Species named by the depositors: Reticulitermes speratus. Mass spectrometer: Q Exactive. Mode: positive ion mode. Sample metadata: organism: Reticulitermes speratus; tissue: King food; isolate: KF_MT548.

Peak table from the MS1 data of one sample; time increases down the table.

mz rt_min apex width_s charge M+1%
387.1365 45.20 2.3e4 128 - -
248.8707 45.23 5.6e4 187 - -
304.2925 45.23 5.3e4 16 - -
359.8507 45.23 5.1e4 227 - -
318.2633 45.23 2.2e4 136 - -
305.2359 45.26 2.9e4 16 - -
266.2327 45.26 2.5e4 62 - -
287.2431 45.26 2.5e4 8 - -
270.1703 45.29 2.2e4 24 - -
292.8453 45.31 2.7e4 33 - -
301.2014 45.31 2.6e4 195 - -
646.7587 45.34 2.7e4 43 - -
304.2869 45.40 3.5e4 19 - -
554.8693 45.42 5.2e4 20 - -
453.8094 45.42 3.6e4 21 - -
304.2976 45.49 6.8e4 16 - -
379.0135 45.52 4.7e4 20 - -
281.1654 45.52 2.5e4 141 - -
223.1485 45.52 2.1e4 136 - -
521.7727 45.55 2.6e4 19 - -
287.2004 45.55 2.4e4 39 - -
432.2805 45.55 2.2e4 144 - -
597.8041 45.58 8.2e4 18 1 25
451.8146 45.58 8.0e4 18 - -
495.7966 45.58 4.6e4 16 - -
533.7517 45.58 4.3e4 11 - -
567.9114 45.58 4.1e4 19 - -
467.8482 45.58 3.4e4 8 - -
554.8076 45.58 3.2e4 23 - -
746.5625 45.58 2.2e4 81 - -
487.8724 45.61 1.1e5 19 - -
581.8301 45.61 7.9e4 18 - -
494.7493 45.61 7.9e4 19 - -
601.7400 45.61 6.2e4 17 - -
489.8677 45.61 5.8e4 16 - -
465.8665 45.61 5.6e4 13 - -
466.8506 45.61 5.4e4 16 - -
478.7755 45.61 5.0e4 17 - -
513.8668 45.61 4.9e4 16 - -
509.8478 45.61 4.7e4 11 - -
537.8076 45.61 4.6e4 11 - -
378.9778 45.61 4.2e4 24 - -
509.8129 45.61 4.0e4 11 - -
429.8100 45.61 4.0e4 19 - -
488.8564 45.61 3.4e4 19 - -
511.8476 45.61 3.3e4 16 - -
587.9167 45.61 3.2e4 19 - -
613.9168 45.61 3.2e4 11 - -
526.9082 45.61 3.2e4 16 - -
449.7892 45.61 3.1e4 8 - -
496.7460 45.61 2.6e4 8 - -
591.8153 45.61 2.2e4 9 - -
304.1850 45.64 5.1e4 22 - -
287.2083 45.64 4.3e4 36 - -
304.2821 45.64 4.3e4 43 - -
615.1800 45.68 2.3e4 42 - -
241.1432 45.68 2.3e4 38 - -
304.2248 45.70 6.0e4 38 - -
305.2360 45.70 2.8e4 28 - -
232.8966 45.77 3.5e4 172 - -
908.2591 45.77 2.7e4 164 - -
304.3032 45.80 8.5e4 51 - -
287.2725 45.80 2.1e4 57 - -
245.1383 45.83 2.3e4 102 - -
702.5364 45.83 2.1e4 44 - -
361.8716 45.86 2.1e4 120 - -
304.3073 45.91 8.9e4 11 - -
225.1485 45.91 2.6e4 38 - -
496.8084 45.93 2.4e4 20 - -
342.2636 45.93 2.1e4 32 - -
292.8452 45.96 2.3e4 71 - -
384.8455 45.96 2.1e4 31 - -
373.1210 45.96 2.1e4 20 - -
374.3265 45.98 2.6e4 47 - -
287.0890 45.98 2.1e4 108 - -
633.9581 46.09 1.1e5 9 - -
472.8407 46.09 1.1e5 9 - -
494.7496 46.09 1.1e5 9 - -
427.8146 46.09 1.1e5 9 - -
537.8077 46.09 9.6e4 6 - -
532.8986 46.09 9.4e4 9 - -
484.8980 46.09 9.0e4 8 - -
581.8303 46.09 9.0e4 9 - -
495.7968 46.09 8.0e4 6 - -
533.7524 46.09 7.6e4 9 - -
537.7468 46.09 7.5e4 9 - -
601.7400 46.09 7.4e4 15 - -
562.7370 46.09 7.3e4 9 - -
531.8532 46.09 6.3e4 9 - -
478.7754 46.09 6.1e4 6 - -
410.7868 46.09 5.2e4 9 - -
530.8711 46.09 5.1e4 15 - -
554.8690 46.09 5.1e4 18 - -
492.8270 46.09 5.0e4 10 - -
617.7142 46.09 4.8e4 9 - -
453.8090 46.09 4.8e4 9 - -
508.8019 46.09 4.0e4 10 - -
567.9109 46.09 4.0e4 16 - -
378.9778 46.09 3.7e4 21 - -
521.7725 46.09 3.6e4 18 - -
445.8331 46.09 2.4e4 62 - -
270.8548 46.09 2.4e4 23 - -
315.2525 46.09 2.3e4 53 - -
287.1717 46.09 2.1e4 19 - -
517.7784 46.12 3.6e4 15 - -
305.2359 46.21 3.1e4 10 - -
232.1906 46.21 2.7e4 10 - -
290.2312 46.21 2.4e4 79 - -
258.1703 46.21 2.3e4 62 - -
872.7702 46.32 4.1e4 14 - -
484.7808 46.32 2.5e4 62 - -
304.2820 46.35 3.5e4 35 - -
478.1781 46.35 2.1e4 58 - -
305.2688 46.38 3.3e4 49 - -
898.7869 46.40 8.3e4 9 1 71
919.7155 46.40 5.2e4 12 1 59
369.1252 46.40 2.5e4 38 - -
295.1523 46.46 2.8e4 221 - -
311.1045 46.46 2.3e4 51 - -
304.3187 46.46 2.3e4 8 - -
459.7864 46.49 2.4e4 30 - -
447.1172 46.49 2.3e4 92 - -
266.8418 46.51 3.7e4 91 - -
287.2763 46.51 2.4e4 60 - -
571.9055 46.53 1.0e5 8 - -
597.8041 46.53 8.6e4 11 - -
513.8428 46.53 7.2e4 8 - -
633.9578 46.53 4.7e4 11 - -
533.7523 46.53 3.8e4 11 - -
451.8149 46.53 3.5e4 13 - -
562.7376 46.53 3.3e4 11 - -
531.8531 46.53 3.3e4 13 - -
484.8975 46.53 2.8e4 10 - -
487.8721 46.53 2.4e4 13 - -
909.2588 46.53 2.2e4 20 - -
232.1696 46.53 2.2e4 26 - -
569.9061 46.56 7.5e4 13 - -
593.8100 46.56 6.3e4 15 1 26
577.8360 46.56 5.6e4 12 - -
581.8304 46.56 4.8e4 15 - -
511.8726 46.56 3.0e4 13 - -
646.7587 46.56 2.1e4 34 - -
320.8684 46.62 2.9e4 59 - -
304.1834 46.65 4.2e4 18 - -
332.9153 46.65 2.1e4 43 - -
287.2430 46.74 2.1e4 41 - -
304.2870 46.77 2.7e4 37 - -
304.2031 46.80 4.2e4 33 - -
287.2082 46.80 3.4e4 13 - -
287.2683 46.80 2.4e4 26 - -
291.2318 46.80 2.1e4 22 - -
389.1118 46.82 2.2e4 101 - -
510.2299 46.84 2.4e4 13 - -
796.7390 46.84 2.1e4 7 - -
287.1707 46.87 2.5e4 23 - -
326.1811 46.89 4.7e4 128 - -
262.1287 46.89 2.1e4 22 - -
304.2981 46.92 8.8e4 23 - -
281.2474 46.92 2.6e4 54 - -
279.2318 46.92 2.4e4 52 - -
869.6993 46.95 2.7e4 17 - -
848.7707 46.98 5.8e4 13 1 62
305.2687 46.98 3.4e4 34 - -
304.1887 47.06 6.0e4 11 - -
316.9413 47.06 2.6e4 69 - -
379.0136 47.06 2.2e4 23 - -
392.9938 47.06 2.1e4 59 - -
895.7152 47.08 8.1e4 11 1 52
689.2010 47.08 2.2e4 38 - -
287.1763 47.08 2.1e4 21 - -
257.1747 47.11 2.4e4 34 - -
304.3223 47.14 2.5e4 15 - -
698.2561 47.14 2.3e4 143 - -
287.1705 47.14 2.1e4 28 - -
905.7563 47.16 3.7e4 6 - -
862.7852 47.16 2.7e4 10 - -
287.2083 47.19 5.9e4 82 - -
304.2934 47.28 5.5e4 36 - -
316.8573 47.28 2.2e4 89 - -
511.3277 47.31 3.1e4 42 - -
310.2070 47.31 2.8e4 219 - -
360.3106 47.31 2.5e4 260 - -
423.2750 47.31 2.1e4 26 - -
646.7586 47.31 2.1e4 29 - -
350.3267 47.38 2.2e4 82 - -
926.8173 47.41 3.1e4 8 - -
384.8454 47.44 2.2e4 70 - -
304.1842 47.47 5.1e4 23 - -
253.2161 47.49 2.1e4 137 - -
452.3221 47.55 2.7e4 179 - -
478.1782 47.55 2.4e4 33 - -
553.8588 47.57 1.1e5 8 1 39
451.8142 47.57 7.8e4 8 - -
427.8145 47.57 6.5e4 13 - -
617.7139 47.57 5.5e4 10 - -
537.8074 47.57 4.7e4 6 - -
601.7398 47.57 4.0e4 10 - -
484.8984 47.57 4.0e4 12 - -
509.8480 47.57 3.1e4 15 - -
521.7723 47.57 2.8e4 12 - -
492.7505 47.57 2.7e4 17 - -
538.8333 47.57 2.4e4 12 - -
554.8072 47.57 2.3e4 10 - -
374.3265 47.57 2.3e4 106 - -
465.8665 47.57 2.2e4 13 - -
412.8465 47.57 2.2e4 49 - -
489.8680 47.57 2.1e4 13 - -
633.9581 47.61 1.1e5 8 - -
577.8362 47.61 9.4e4 10 - -
468.8455 47.61 9.0e4 12 - -
597.8042 47.61 8.9e4 15 - -
615.9116 47.61 8.2e4 13 1 35
511.8723 47.61 7.9e4 10 - -
550.8751 47.61 7.5e4 10 - -
487.8722 47.61 7.4e4 10 - -
581.8300 47.61 7.4e4 12 - -
494.7493 47.61 6.2e4 10 - -
532.8989 47.61 5.7e4 10 - -
472.8407 47.61 5.6e4 15 - -
537.7468 47.61 5.3e4 13 - -
379.0138 47.61 5.3e4 12 - -
528.9048 47.61 5.3e4 17 - -
478.7753 47.61 4.0e4 15 - -
410.7871 47.61 4.0e4 12 - -
535.8251 47.61 3.8e4 12 - -
533.7521 47.61 3.7e4 13 - -
562.7372 47.61 3.6e4 15 - -
467.8485 47.61 2.9e4 15 - -
466.8506 47.61 2.8e4 17 - -
453.8091 47.61 2.3e4 12 - -
513.8681 47.61 2.3e4 15 - -
304.3126 47.64 5.1e4 23 - -
378.9779 47.64 3.6e4 35 - -
304.2869 47.64 2.9e4 26 - -
276.1212 47.64 2.4e4 12 - -
285.2209 47.64 2.2e4 133 - -
332.2070 47.68 3.9e4 76 - -
476.3068 47.68 2.2e4 31 - -
304.2039 47.71 4.0e4 18 - -
387.1366 47.71 2.9e4 106 - -
301.2014 47.71 2.6e4 75 - -
377.8458 47.71 2.1e4 27 - -
290.2310 47.74 2.3e4 72 - -
285.2428 47.74 2.3e4 177 - -
304.1851 47.79 4.4e4 15 - -
824.7704 47.79 2.6e4 8 - -
850.7860 47.79 2.2e4 9 - -
304.1940 47.81 7.5e4 60 - -
288.1804 47.81 2.3e4 226 - -
304.3174 47.87 2.4e4 17 - -
538.1439 47.90 2.4e4 21 - -
304.2926 47.93 3.6e4 12 - -
489.8166 47.96 2.7e4 46 - -
293.1750 47.96 2.1e4 24 - -
313.2734 48.02 2.2e4 25 - -
304.3126 48.05 4.0e4 17 - -
304.2984 48.07 5.3e4 13 - -
369.1253 48.09 2.4e4 76 - -
305.2156 48.14 4.2e4 88 - -
344.0344 48.19 3.3e4 133 - -
446.0068 48.19 2.4e4 153 - -
909.2588 48.19 2.1e4 17 - -
272.1859 48.21 2.4e4 100 - -
378.9005 48.21 2.1e4 64 - -
470.8458 48.25 8.1e4 7 - -
571.9052 48.25 7.1e4 10 - -
633.9581 48.25 4.7e4 8 - -
287.2735 48.28 2.3e4 132 - -
304.3021 48.34 7.2e4 14 - -
304.1850 48.34 6.3e4 19 - -
304.2870 48.34 3.3e4 5 - -
305.2689 48.38 3.3e4 78 - -
311.2937 48.38 2.2e4 20 - -
389.1119 48.38 2.1e4 36 - -
305.2360 48.40 3.4e4 17 - -
274.1648 48.40 2.8e4 13 - -
304.3181 48.40 2.6e4 14 - -
316.9414 48.40 2.3e4 17 - -
304.2249 48.46 7.1e4 142 - -
257.2109 48.48 2.2e4 116 - -
445.7900 48.57 2.8e4 62 - -
285.1699 48.57 2.1e4 93 - -
304.1885 48.60 5.5e4 13 - -
904.8329 48.63 1.1e5 8 1 56
925.7632 48.63 5.9e4 10 - -
304.2916 48.63 3.0e4 10 - -
878.8178 48.63 2.7e4 8 - -
302.1965 48.65 2.3e4 110 - -
262.2014 48.68 2.2e4 22 - -
608.3859 48.68 2.2e4 73 - -
304.1971 48.70 7.5e4 17 - -
279.2318 48.70 2.5e4 71 - -
484.8975 48.70 2.2e4 8 - -
423.2752 48.70 2.2e4 85 - -
290.1957 48.77 2.6e4 24 - -
377.8457 48.77 2.1e4 83 - -
355.1059 48.79 2.4e4 77 - -
306.1901 48.79 2.1e4 28 - -
335.2211 48.79 2.1e4 69 - -
515.1791 48.82 2.9e4 34 - -
225.1848 48.82 2.4e4 12 - -
476.3070 48.85 3.5e4 40 - -
746.5629 48.85 2.6e4 12 - -
332.0062 48.85 2.2e4 25 - -
341.9560 48.85 2.1e4 35 - -
327.1754 48.85 2.1e4 13 - -
550.8755 48.87 1.1e5 10 - -
527.8594 48.87 9.8e4 10 - -
530.9032 48.87 9.5e4 10 - -
468.8456 48.87 9.5e4 10 - -
633.9582 48.87 8.8e4 10 - -
597.8042 48.87 8.4e4 12 - -
615.9119 48.87 6.7e4 5 - -
581.8303 48.87 6.5e4 12 - -
577.8361 48.87 5.9e4 21 - -
487.8721 48.87 5.8e4 17 - -
511.8721 48.87 5.4e4 10 - -
553.8587 48.87 5.1e4 7 - -
537.7469 48.87 4.8e4 20 - -
378.9777 48.87 4.8e4 15 - -
451.8147 48.87 4.4e4 12 - -
379.0135 48.87 4.0e4 28 - -
472.8410 48.87 3.5e4 28 - -
494.7496 48.87 2.8e4 39 - -
316.2845 48.87 2.4e4 64 - -
361.8716 48.87 2.3e4 137 - -
289.2369 48.87 2.3e4 24 - -
332.8315 48.87 2.1e4 18 - -
304.2916 48.91 3.6e4 26 - -
304.2990 48.95 1.0e5 16 - -
280.1755 48.95 3.0e4 22 - -
316.9413 48.95 2.7e4 32 - -
304.3107 48.97 8.7e4 11 - -
304.1929 48.97 8.7e4 23 - -
404.1585 48.97 2.3e4 22 - -
287.2082 49.00 4.0e4 47 - -
263.0503 49.00 3.4e4 19 - -
304.2821 49.03 4.1e4 51 - -
304.3158 49.06 3.5e4 25 - -
615.9121 49.14 6.3e4 12 - -
480.1575 49.14 2.3e4 11 - -
578.7715 49.14 2.1e4 34 - -
906.2600 49.16 3.9e4 22 - -
350.3266 49.16 2.2e4 85 - -
304.3057 49.19 8.6e4 37 - -
287.2004 49.19 3.3e4 176 - -
259.2052 49.21 2.1e4 11 - -
291.2320 49.23 2.2e4 50 - -
374.3265 49.23 2.1e4 32 - -
305.2359 49.29 3.4e4 52 - -
304.2718 49.32 1.0e5 408 - -
251.0468 49.32 5.2e4 258 - -
253.1434 49.32 4.0e4 15 - -
235.2055 49.32 2.4e4 63 - -
305.2324 49.35 5.0e4 1631 - -
373.1209 49.35 2.4e4 168 - -
626.2352 49.35 2.3e4 9 - -
328.2851 49.35 2.1e4 22 - -
389.1120 49.39 2.2e4 45 - -
304.2966 49.41 4.5e4 15 - -
287.1636 49.44 2.3e4 23 - -
462.8618 49.47 2.1e4 14 - -
295.1523 49.49 2.3e4 115 - -
336.1057 49.49 2.3e4 167 - -
304.2249 49.54 7.0e4 17 - -
423.2750 49.54 2.4e4 22 - -
400.3057 49.54 2.3e4 12 - -
378.0198 49.54 2.3e4 71 - -
510.2292 49.57 2.6e4 11 - -
463.2286 49.60 2.3e4 37 - -
315.1797 49.60 2.2e4 53 - -
304.3081 49.64 7.2e4 28 - -
325.9819 49.64 2.5e4 73 - -
378.9779 49.70 2.9e4 26 - -
467.8028 49.72 3.3e4 19 - -
658.5106 49.75 3.1e4 76 - -
304.1937 49.77 8.1e4 22 - -
702.5363 49.77 2.4e4 79 - -
302.1965 49.80 2.3e4 28 - -
304.2926 49.82 5.4e4 16 - -
304.2970 49.85 6.2e4 11 - -
555.8544 49.91 8.9e4 13 - -
304.1870 49.91 6.9e4 43 - -
513.8424 49.91 4.9e4 13 - -
304.3130 49.91 4.9e4 17 - -
470.8461 49.91 3.8e4 16 - -
290.2311 49.91 2.7e4 41 - -
341.9561 49.91 2.4e4 6 - -
318.2632 49.91 2.2e4 110 - -
334.2219 49.93 2.4e4 268 - -
494.2346 49.93 2.2e4 166 - -
244.2272 49.96 2.3e4 45 - -
569.9060 49.98 4.6e4 16 - -
597.8041 49.98 3.4e4 13 - -
633.9581 49.98 3.4e4 10 - -
379.0135 49.98 3.1e4 25 - -
377.8456 49.98 2.9e4 14 - -
581.8307 49.98 2.7e4 11 - -
304.2249 50.01 5.6e4 23 - -
264.1442 50.04 2.1e4 50 - -
